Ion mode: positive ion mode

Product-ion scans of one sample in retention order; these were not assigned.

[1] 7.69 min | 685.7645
#m/z, norm. int.
685.7620, 10000
683.7748, 2354
684.1109, 1813
133.0864, 808
89.0600, 587
177.1120, 427
188.1038, 374
144.0773, 354
678.7744, 313
166.0901, 283
232.1303, 274
254.1407, 230
678.1108, 225
678.4313, 215
210.1163, 194
670.7551, 175
683.5300, 172
683.4278, 171
298.1716, 156
221.1406, 153
683.4646, 148
377.2167, 145
117.0903, 134
671.0897, 123
353.1954, 120
393.2666, 119

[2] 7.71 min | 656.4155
#m/z, norm. int.
656.4118, 10000
654.4258, 1346
654.7595, 867
133.0846, 671
89.0595, 475
177.1107, 451
232.1297, 310
144.0774, 305
649.0847, 294
166.0887, 270
648.7529, 269
188.1016, 248
221.1386, 238
210.1176, 223
421.2407, 167
254.1430, 165
654.0734, 155
124.0796, 145
117.0894, 132
298.1695, 125
243.1418, 122
287.1711, 122
649.7563, 121
358.2667, 120
155.1010, 115
649.4261, 111
393.2068, 110
358.7712, 107

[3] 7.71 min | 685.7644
#m/z, norm. int.
685.7642, 10000
684.1062, 1736
683.7758, 1717
133.0882, 801
177.1119, 686
166.0898, 525
89.0582, 451
678.0894, 324
144.0764, 288
232.1318, 279
254.1396, 274
188.1020, 264
210.1140, 257
221.1331, 256
678.4324, 221
358.2674, 207
377.2115, 195
276.1547, 192
353.1949, 175
323.8452, 170
421.2361, 164
682.4572, 153
683.4631, 153
124.0798, 150
309.1708, 142
279.8228, 140
656.4139, 137
678.7596, 137

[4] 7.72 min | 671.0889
#m/z, norm. int.
671.0878, 10000
669.4346, 1576
669.1009, 1393
89.0585, 790
133.0852, 657
188.1013, 410
663.7574, 336
276.1545, 332
210.1192, 318
177.1125, 305
254.1408, 291
144.0772, 282
166.0910, 261
663.4272, 240
336.2603, 213
656.0730, 211
117.0900, 189
358.2710, 180
87.0430, 172
232.1274, 168
664.0981, 153
649.0720, 132
333.1875, 130
124.0801, 127
613.3395, 122
667.7867, 121
314.7492, 120
341.3386, 115

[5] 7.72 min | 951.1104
#m/z, norm. int.
951.1080, 10000
948.6298, 861
948.1307, 812
949.1312, 446
89.0600, 247
133.0850, 246
177.1118, 159
166.0904, 61
265.1678, 61
144.0788, 59
309.1894, 58
341.3484, 55
421.2484, 54
917.5996, 53
928.5826, 52
287.1757, 51

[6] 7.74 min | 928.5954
#m/z, norm. int.
928.5940, 10000
926.1169, 951
926.6164, 820
89.0596, 226
133.0852, 180
177.1132, 116
221.1377, 97
144.0749, 74
117.0905, 70
199.1234, 70
385.3660, 63
265.1617, 61
918.1093, 59
896.1011, 57
924.1469, 56
897.0918, 53
924.6504, 52
789.4566, 51

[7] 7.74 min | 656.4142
#m/z, norm. int.
656.4114, 10000
654.4224, 1407
654.7596, 1112
133.0846, 837
89.0589, 436
648.7542, 375
188.1047, 350
144.0756, 344
254.1456, 285
177.1098, 275
649.0896, 271
358.2687, 242
377.2148, 238
243.1501, 235
232.1290, 234
221.1336, 217
265.1659, 210
210.1143, 204
323.8491, 203
649.4225, 191
199.1225, 190
87.0417, 180
117.0920, 179
653.4457, 179
333.1947, 176
336.2579, 175
654.0845, 175
314.2414, 174

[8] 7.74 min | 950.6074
#m/z, norm. int.
950.6070, 10000
948.6315, 1127
948.1284, 1079
89.0608, 204
144.0775, 195
133.0855, 189
917.6061, 183
918.1003, 142
947.5959, 108
177.1111, 105
918.5993, 88
946.6580, 81
333.1877, 67
243.1497, 62
919.1116, 62
309.1844, 57
928.6041, 57
377.2102, 56
210.1146, 55
947.6555, 54
929.0931, 51

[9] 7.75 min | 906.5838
#m/z, norm. int.
906.5813, 10000
904.6033, 1057
904.1045, 889
133.0851, 291
177.1132, 168
89.0584, 146
166.0868, 111
265.1627, 82
221.1389, 77
377.2098, 75
896.0905, 67
124.0792, 65
873.5823, 64
341.3422, 61
421.2441, 54
117.0876, 52

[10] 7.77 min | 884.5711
#m/z, norm. int.
884.5671, 10000
882.0906, 881
882.5945, 844
133.0852, 268
89.0590, 234
177.1117, 140
265.1656, 86
199.1234, 81
881.5925, 78
243.1510, 77
385.3734, 72
221.1384, 68
166.0920, 61
144.0778, 54
421.2471, 50
851.5712, 50
880.6228, 50

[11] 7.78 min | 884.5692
#m/z, norm. int.
884.5685, 10000
882.5934, 1785
882.0897, 1418
133.0849, 247
177.1106, 197
89.0599, 167
852.0616, 133
221.1387, 113
265.1604, 83
851.5681, 82
341.3443, 73
852.5654, 72
874.0754, 67
881.5436, 58

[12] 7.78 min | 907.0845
#m/z, norm. int.
907.0828, 10000
904.1017, 1467
904.6052, 1271
905.1105, 920
133.0869, 339
874.0831, 289
89.0592, 172
177.1084, 154
221.1387, 135
144.0776, 113
873.5804, 106
905.5518, 101
87.0427, 95
131.0692, 86
874.5837, 81
884.5670, 79
210.1190, 78
265.1691, 73
885.0807, 70
333.1917, 69
243.1525, 67
341.3386, 65
188.1021, 59

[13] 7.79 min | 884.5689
#m/z, norm. int.
884.5677, 10000
882.0883, 1365
882.5932, 1210
89.0594, 301
133.0846, 233
851.5596, 142
880.6052, 138
852.0744, 124
177.1131, 104
117.0894, 99
881.5975, 97
144.0768, 96
852.5714, 92
155.0995, 80
853.0664, 80
881.5289, 78
333.1853, 70
385.3634, 69
221.1371, 67
377.2158, 67
309.1841, 58
87.0445, 55
210.1129, 52

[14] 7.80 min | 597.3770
#m/z, norm. int.
597.3748, 10000
133.0852, 1174
89.0592, 1150
177.1105, 536
595.7202, 514
199.1234, 476
188.1006, 463
221.1387, 373
254.1441, 329
144.0769, 317
232.1285, 317
124.0818, 287
166.0891, 254
590.3857, 254
210.1163, 237
102.0688, 210
336.7595, 193
287.1757, 173
146.0923, 172
276.1541, 169
336.2557, 168
377.2161, 168
421.2385, 164
590.0507, 157
279.8194, 153
298.1756, 147

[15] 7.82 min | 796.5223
#m/z, norm. int.
796.5162, 10000
794.5388, 1340
794.0390, 1125
133.0844, 479
89.0595, 412
177.1112, 404
221.1390, 218
243.1507, 165
117.0900, 154
792.5601, 138
786.0264, 137
199.1273, 131
102.0671, 114
785.5222, 108
155.1007, 105
309.1929, 105
265.1600, 101
287.1755, 82
87.0412, 76
124.0791, 75
347.2821, 74
341.3443, 70
385.3675, 69
793.5732, 66
670.9290, 60
670.4066, 59
386.3636, 58
166.0899, 57

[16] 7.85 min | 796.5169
#m/z, norm. int.
796.5165, 10000
794.0378, 1781
794.5405, 1688
133.0865, 253
89.0598, 233
177.1116, 213
221.1401, 168
792.5586, 154
785.5247, 147
786.0316, 121
763.5075, 119
265.1646, 94
764.0125, 90
243.1537, 74
341.3394, 72
87.0443, 69
199.1244, 67
764.5153, 65
309.1929, 65
793.5528, 65
117.0917, 62
144.0763, 62
786.5296, 60
385.3676, 59

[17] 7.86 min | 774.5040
#m/z, norm. int.
774.5026, 10000
772.0255, 1693
772.5273, 1541
133.0853, 306
221.1395, 217
177.1121, 195
89.0590, 185
763.5137, 140
243.1522, 132
199.1251, 128
764.0161, 127
741.4994, 114
265.1640, 93
741.9996, 82
341.3417, 70
764.5122, 62
117.0907, 57
155.0977, 51

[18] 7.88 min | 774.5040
#m/z, norm. int.
774.5027, 10000
772.0233, 1320
772.5242, 1260
133.0846, 297
177.1115, 275
89.0586, 212
221.1358, 146
764.0150, 99
741.9946, 84
341.3405, 82
232.1309, 80
741.5004, 78
199.1262, 75
243.1511, 71
763.5148, 63
421.2388, 61
265.1646, 61
764.5143, 59
87.0443, 55
166.0889, 54
276.1568, 54
309.1893, 52
771.5267, 51

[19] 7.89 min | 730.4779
#m/z, norm. int.
730.4766, 10000
727.9986, 1375
728.4997, 1104
133.0852, 308
177.1123, 297
221.1387, 260
89.0596, 202
719.4800, 170
719.9842, 121
199.1244, 112
243.1504, 102
265.1648, 82
309.1904, 62
720.4897, 60
697.9720, 57
144.0751, 56
155.0984, 52

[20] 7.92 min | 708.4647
#m/z, norm. int.
708.4637, 10000
705.9857, 1436
706.4876, 1085
89.0596, 315
133.0853, 313
177.1126, 270
221.1387, 240
697.4696, 204
697.9708, 166
243.1510, 118
265.1658, 110
155.1006, 98
199.1244, 96
698.4830, 84
341.3430, 81
705.4936, 72
582.3545, 67
117.0902, 63
166.0912, 63
705.4580, 61
675.9586, 60
675.4579, 52

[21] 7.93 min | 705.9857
#m/z, norm. int.
703.4966, 10000
705.9872, 8091
133.0859, 3257
89.0603, 2094
177.1110, 2062
697.4762, 1311
221.1415, 1251
697.9763, 1224
199.1255, 1100
675.4526, 1045
243.1509, 850
85.0999, 711
124.0809, 711
265.1667, 616
701.3961, 600
675.9561, 564
704.0089, 524
341.3435, 493
144.0753, 489
676.4647, 489
698.4746, 469
117.0928, 437
99.1180, 421
166.0892, 405
134.0923, 397
333.1965, 378
175.0957, 370
155.0990, 366

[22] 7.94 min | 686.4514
#m/z, norm. int.
686.4501, 10000
683.9728, 1304
684.4750, 1093
133.0852, 261
89.0594, 260
675.4585, 249
177.1120, 236
221.1383, 208
675.9641, 192
199.1255, 99
265.1627, 90
243.1517, 82
117.0901, 60
155.0986, 59
653.9424, 59
549.3170, 52
232.1288, 51
653.4484, 51

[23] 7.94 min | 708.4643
#m/z, norm. int.
708.4635, 10000
705.9871, 1208
706.4877, 980
133.0850, 399
89.0599, 318
697.4756, 207
177.1140, 167
221.1391, 162
705.5080, 128
199.1245, 110
254.1425, 102
265.1632, 98
243.1514, 95
155.1004, 83
341.3425, 80
698.4725, 79
697.9745, 78
188.1032, 69
309.1884, 68
675.4615, 63
380.2832, 59
675.9576, 57
664.4412, 56
166.0916, 53
210.1165, 50
582.3587, 50

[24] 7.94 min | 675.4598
#m/z, norm. int.
89.0597, 10000
133.0848, 9121
675.4555, 7085
177.1111, 7002
232.1313, 6719
672.4224, 6450
254.1395, 6167
672.9291, 5210
673.4860, 4954
276.1548, 4817
188.1026, 4724
144.0774, 3928
336.2556, 3616
166.0892, 3496
377.2147, 3225
210.1126, 2834
673.4243, 2551
221.1359, 2469
298.1666, 2213
265.1628, 1984
358.2671, 1984
421.2397, 1917
549.8151, 1917
243.1512, 1821
549.3231, 1768
642.4282, 1768
380.2826, 1741
341.3460, 1727

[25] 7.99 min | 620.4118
#m/z, norm. int.
620.4108, 10000
617.9332, 675
618.4351, 552
177.1120, 275
609.4185, 261
89.0597, 246
133.0845, 244
540.0052, 233
609.9191, 197
221.1398, 138
477.9892, 100
331.9552, 94
393.9717, 91
558.0148, 88
199.1259, 77
455.9872, 69
243.1504, 69
265.1644, 68
475.9925, 67
351.9596, 65
155.0988, 63
166.0898, 63
610.4253, 59
413.9767, 59
287.9470, 57
617.4465, 55
483.2793, 55
232.1281, 51

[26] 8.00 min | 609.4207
#m/z, norm. int.
89.0593, 10000
606.3842, 8730
254.1420, 6646
609.4191, 5322
133.0848, 5210
606.8868, 4753
210.1179, 4260
483.2806, 3694
221.1364, 3560
188.1039, 3484
232.1298, 3391
166.0900, 2898
606.4406, 2783
607.4399, 2783
336.2542, 2747
177.1107, 2632
607.3917, 2140
144.0770, 2008
314.2451, 1855
297.3172, 1799
485.3537, 1742
421.2376, 1666
483.7807, 1628
265.1615, 1591
141.1696, 1553
199.1255, 1553
380.2828, 1401
605.8931, 1401

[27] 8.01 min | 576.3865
#m/z, norm. int.
576.3842, 10000
89.0598, 391
573.9031, 313
133.0854, 285
177.1113, 272
574.4084, 268
221.1386, 176
565.3945, 172
565.8916, 169
199.1243, 140
155.0991, 117
573.4184, 107
265.1646, 104
439.2527, 98
254.1446, 93
188.1029, 73
85.1000, 69
210.1149, 68
566.4026, 67
243.1506, 60
232.1309, 56
439.7531, 54

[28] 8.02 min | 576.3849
#m/z, norm. int.
576.3848, 10000
573.9055, 433
177.1114, 326
574.4097, 316
89.0591, 283
133.0846, 253
565.3914, 246
565.8945, 188
221.1399, 139
232.1294, 102
210.1154, 100
188.1035, 96
566.3976, 89
166.0895, 76
155.0990, 73
254.1410, 67
199.1256, 63
276.1568, 63
439.2552, 61
573.4232, 54
243.1512, 53

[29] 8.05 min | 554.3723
#m/z, norm. int.
554.3715, 10000
133.0853, 352
89.0595, 349
552.3951, 304
543.3805, 256
551.8924, 252
543.8827, 210
177.1112, 183
417.2414, 155
221.1385, 92
232.1312, 91
210.1159, 87
199.1257, 85
544.3829, 83
254.1444, 81
144.0769, 81
166.0901, 78
155.0988, 76
551.3933, 76
188.1025, 74
85.0998, 64
102.0682, 52
336.2570, 51

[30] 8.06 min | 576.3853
#m/z, norm. int.
576.3846, 10000
89.0593, 406
177.1113, 299
574.4103, 296
565.3929, 283
133.0851, 280
573.9033, 212
565.9002, 122
254.1416, 116
199.1248, 110
439.2505, 109
124.0798, 98
232.1276, 95
210.1141, 84
155.1000, 78
573.4124, 74
166.0889, 71
314.2438, 69
276.1535, 65
341.3403, 56
243.1537, 54
221.1364, 53
574.0400, 52

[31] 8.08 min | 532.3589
#m/z, norm. int.
532.3591, 10000
133.0859, 377
521.3650, 289
89.0580, 240
177.1122, 204
395.2303, 182
221.1400, 174
155.1000, 163
530.3736, 153
529.8761, 141
188.1037, 134
521.8668, 134
144.0779, 129
243.1514, 96
210.1158, 93
166.0897, 83
373.2144, 78
254.1436, 73
124.0778, 72
199.1251, 71
395.7263, 69
97.1023, 65
529.3517, 60
80.0535, 56
265.1659, 54

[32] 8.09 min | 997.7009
#m/z, norm. int.
997.7006, 10000
993.7584, 188
994.7462, 84
993.6904, 78
995.7226, 56
995.6731, 51

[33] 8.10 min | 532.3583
#m/z, norm. int.
532.3589, 10000
133.0851, 255
89.0603, 230
521.8666, 195
530.3853, 171
521.3682, 152
155.0958, 149
177.1127, 146
166.0910, 131
85.1007, 122
221.1424, 119
210.1174, 109
529.8776, 93
232.1255, 92
395.7219, 89
395.2299, 86
188.1016, 79
243.1585, 72
525.2941, 72
144.0777, 71
529.3404, 68
499.3593, 67
276.1555, 63
530.4515, 58
134.0929, 57
87.0404, 56
253.2939, 55
421.2413, 53

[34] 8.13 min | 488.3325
#m/z, norm. int.
488.3333, 10000
133.0866, 555
89.0589, 428
351.1957, 334
221.1383, 299
177.1096, 229
188.1049, 226
102.0702, 213
155.0983, 213
113.1359, 189
111.0736, 162
233.1185, 162
477.3379, 143
199.1453, 124
486.3430, 124
477.8726, 121
166.0937, 108
220.1473, 94
86.1071, 92
351.6971, 92
146.0909, 89
258.1962, 89
97.0994, 84
168.1112, 84
265.1643, 84
481.2758, 84
392.1997, 81
144.0791, 78

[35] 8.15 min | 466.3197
#m/z, norm. int.
466.3192, 10000
133.0834, 504
177.1136, 468
89.0583, 410
102.0668, 302
155.0994, 205
210.1140, 170
243.1495, 132
464.4461, 129
166.0882, 126
329.1868, 120
131.0839, 117
135.1075, 117
353.3770, 97
419.2221, 97
428.3752, 94
443.0074, 94
91.0757, 91
124.0829, 88
199.1393, 88
462.1911, 85
353.3411, 79
445.1644, 79
179.1161, 76
415.2451, 76
436.3728, 76
461.2201, 76
184.0721, 73

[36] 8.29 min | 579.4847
#m/z, norm. int.
579.4901, 10000
577.3912, 5215
576.3837, 5186
327.2009, 4524
576.4277, 3574
133.0883, 2998
177.1147, 2939
328.1990, 2277
89.0632, 2190
576.8832, 2162
385.3708, 1758
85.0997, 1643
282.2854, 1643
576.5491, 1584
324.2629, 1239
107.0695, 1153
535.4768, 1066
280.2680, 980
153.1305, 951
183.0938, 951
163.1085, 922
241.1543, 922
343.3371, 894
517.4470, 894
349.2490, 864
395.3297, 864
184.0583, 836
491.4170, 836

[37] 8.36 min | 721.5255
#m/z, norm. int.
721.5239, 10000
719.4747, 931
331.1693, 310
127.0333, 304
443.3325, 277
218.1987, 251
719.6622, 231
711.4598, 225
424.3603, 211
243.1062, 205
463.2914, 191
85.0971, 185
703.5275, 185
218.0738, 178
603.8871, 178
703.9808, 178
125.0757, 172
714.5497, 172
262.0956, 165
718.7473, 165
161.1335, 159
351.1916, 159
717.9783, 159
267.1833, 152
481.3599, 152
705.4868, 152
718.6103, 152
124.0424, 145

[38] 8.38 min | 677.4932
#m/z, norm. int.
677.4984, 10000
675.4761, 681
674.5061, 449
673.7698, 435
282.2783, 420
191.0538, 340
674.6279, 333
675.9773, 333
674.4480, 311
271.1379, 304
157.0980, 290
413.2961, 290
195.0958, 282
367.1086, 282
287.1486, 275
674.4070, 275
213.1218, 253
243.1258, 239
399.2292, 239
507.2769, 239
171.0922, 232
423.3535, 232
647.5262, 232
139.0726, 224
674.0887, 224
443.3394, 217
674.7872, 210
157.1318, 203

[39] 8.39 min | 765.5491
#m/z, norm. int.
765.5475, 10000
461.3051, 704
762.4945, 552
588.5312, 483
763.5157, 476
761.5803, 469
763.5894, 400
762.5782, 331
761.5258, 311
686.4505, 297
764.0192, 297
653.3928, 276
243.1197, 262
147.1172, 242
260.2428, 235
289.1836, 228
370.3788, 228
411.1343, 228
687.4435, 228
750.5807, 228
150.1370, 221
471.2392, 214
117.0977, 207
184.0792, 207
197.0670, 207
290.2083, 207
321.1400, 207
408.2816, 207

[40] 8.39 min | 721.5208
#m/z, norm. int.
721.5251, 10000
719.4678, 744
719.5176, 685
718.4891, 454
717.4982, 289
166.0894, 283
171.0612, 277
331.1677, 272
718.5416, 266
206.0814, 236
397.2849, 230
347.1615, 224
305.1524, 195
325.1989, 195
717.9597, 195
647.3897, 189
165.1228, 183
537.2830, 183
227.1285, 177
393.2678, 177
430.3285, 171
184.1082, 165
188.0224, 165
191.1464, 165
215.0955, 165
307.1549, 165
581.2416, 165
704.4798, 165

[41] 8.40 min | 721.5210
#m/z, norm. int.
721.5223, 10000
719.5039, 639
718.5269, 221
718.6536, 198
441.2140, 190
718.4562, 186
717.5223, 175
718.5704, 175
448.2654, 167
683.4674, 164
640.4514, 160
363.2191, 156
417.2832, 156
509.2712, 156
400.2942, 148
718.3948, 148
559.4295, 145
595.3834, 145
642.5074, 145
273.1529, 141
717.3956, 141
710.5377, 137
83.0818, 133
718.9502, 129
503.3404, 126
635.3973, 126
649.4391, 126
405.3685, 122

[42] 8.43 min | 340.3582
#m/z, norm. int.
340.3588, 10000
338.3444, 831
88.0768, 330
150.1357, 206
208.0712, 178
115.0943, 165
128.0958, 165
163.0764, 165
233.2230, 158
338.8008, 158
270.2976, 151
203.0529, 144
338.2027, 144
165.0703, 137
226.2101, 137
303.3053, 137
321.3134, 137
324.2243, 137
115.0514, 130
320.3273, 130
336.9051, 130
237.1847, 124
281.2401, 124
97.1014, 117

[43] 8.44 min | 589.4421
#m/z, norm. int.
589.4452, 10000
587.4102, 592
282.2771, 517
281.2954, 479
189.1114, 435
587.4791, 322
336.2067, 315
396.3632, 315
586.7023, 315
587.9189, 300
463.3098, 277
371.2711, 270
162.9167, 247
586.9285, 247
408.3778, 240
451.0030, 225
484.2522, 225
128.0248, 202
224.1283, 202
151.1473, 195
198.1353, 195
372.9794, 195
83.0101, 187
325.3129, 187
572.5073, 187
587.5524, 187
101.0764, 180
149.1315, 180

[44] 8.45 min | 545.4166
#m/z, norm. int.
545.4207, 10000
543.3431, 699
177.1231, 559
80.0575, 497
543.4548, 497
197.0777, 481
305.1381, 466
322.2630, 466
478.7795, 466
293.1405, 435
219.0992, 419
290.1386, 404
398.2953, 404
111.0781, 388
289.1535, 388
291.1590, 388
415.2411, 388
543.0153, 388
268.8057, 373
278.1873, 373
451.3924, 373
542.8818, 373
108.0881, 341
109.0647, 341
119.0876, 341
171.1395, 341
197.0554, 341
203.0362, 341

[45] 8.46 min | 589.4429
#m/z, norm. int.
589.4457, 10000
587.3775, 307
463.3009, 294
587.4370, 286
586.4181, 265
133.0800, 240
177.1060, 219
586.4939, 219
282.2803, 210
503.3322, 206
281.2924, 168
155.0648, 156
357.2527, 147
517.2758, 147
151.0930, 143
173.0827, 143
239.1614, 139
282.3101, 139
336.2511, 139
578.4067, 130
85.0997, 126
145.1026, 126
89.0576, 122
113.0739, 122
500.3702, 122
531.3981, 122
329.1763, 114
336.2843, 114

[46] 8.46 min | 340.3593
#m/z, norm. int.
340.3567, 10000
338.3356, 837
284.3008, 419
83.0865, 328
142.1234, 305
88.0798, 294
281.1808, 283
323.0935, 283
298.2717, 260
310.3246, 249
295.2056, 238
322.3092, 238
130.0964, 226
181.0852, 226
263.1675, 226
271.2884, 226
338.2001, 226
149.1322, 215
282.2815, 215
284.1805, 215
209.1529, 181
220.0849, 181

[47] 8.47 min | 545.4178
#m/z, norm. int.
545.4155, 10000
488.8943, 576
493.9959, 545
393.4204, 530
293.2405, 500
530.4225, 454
543.4108, 454
197.1164, 409
328.2694, 409
186.1174, 394
176.0853, 379
205.1877, 379
474.3900, 379
503.2964, 379
133.0867, 364
147.1192, 364
198.0814, 364
335.3062, 364
136.1161, 349
85.1003, 333
320.1669, 333
542.3262, 333
543.5623, 333
95.0890, 318
219.1250, 318
264.2698, 318
287.2024, 318
313.2448, 318

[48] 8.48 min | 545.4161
#m/z, norm. int.
545.4188, 10000
543.3471, 498
517.4738, 429
305.1426, 394
285.9672, 348
459.3688, 336
263.1751, 313
543.4114, 313
191.1070, 290
348.1922, 290
114.1033, 278
425.9968, 278
315.1826, 267
542.4109, 255
137.0548, 243
154.0747, 243
191.0077, 243
99.1156, 232
156.1680, 220
419.2838, 220
396.3649, 209
136.1098, 197
171.0644, 197
409.2506, 197
506.2836, 197
155.0688, 185
543.3134, 185

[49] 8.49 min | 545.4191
#m/z, norm. int.
545.4164, 10000
147.0765, 387
543.4191, 356
127.0291, 345
273.1898, 345
233.1110, 335
542.3519, 324
281.2900, 282
173.0572, 272
190.9085, 272
194.0511, 272
303.2439, 272
543.8964, 272
277.1608, 262
488.3322, 262
262.8706, 251
89.0581, 241
276.9778, 241
514.4099, 241
542.4641, 241
543.3803, 241
272.0457, 230
400.3509, 230
346.1261, 220
411.9792, 220
500.0330, 220
542.0762, 220
130.1129, 209

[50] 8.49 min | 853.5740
#m/z, norm. int.
853.5779, 10000
367.1119, 2737
850.5657, 2231
849.6068, 2063
461.3054, 2042
851.6227, 1937
851.5720, 1726
850.6244, 1537
741.4527, 1242
373.2632, 1158
411.1388, 1158
850.4714, 1074
417.2840, 1011
545.3496, 947
851.7006, 863
367.0687, 716
654.4111, 716
838.0197, 716
605.1375, 652
187.0887, 632
323.0853, 632
337.2024, 632
612.4101, 632
818.6464, 632
395.2737, 611
141.1020, 590
305.1574, 590
355.2527, 569

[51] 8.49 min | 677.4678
#m/z, norm. int.
373.2537, 10000
674.5016, 4645
675.5074, 4171
374.2553, 3507
199.0948, 2559
453.2428, 2559
673.4565, 2370
675.3729, 2370
237.1156, 2322
389.3126, 2322
675.6170, 2275
327.1863, 2180
454.2282, 1848
566.3542, 1801
674.6132, 1801
674.4552, 1706
592.4101, 1611
563.8276, 1564
171.0580, 1517
319.1845, 1517
460.3457, 1469
565.3445, 1469
243.1281, 1374
593.3685, 1374
660.5717, 1374
272.1933, 1327
397.2571, 1327
514.7870, 1327
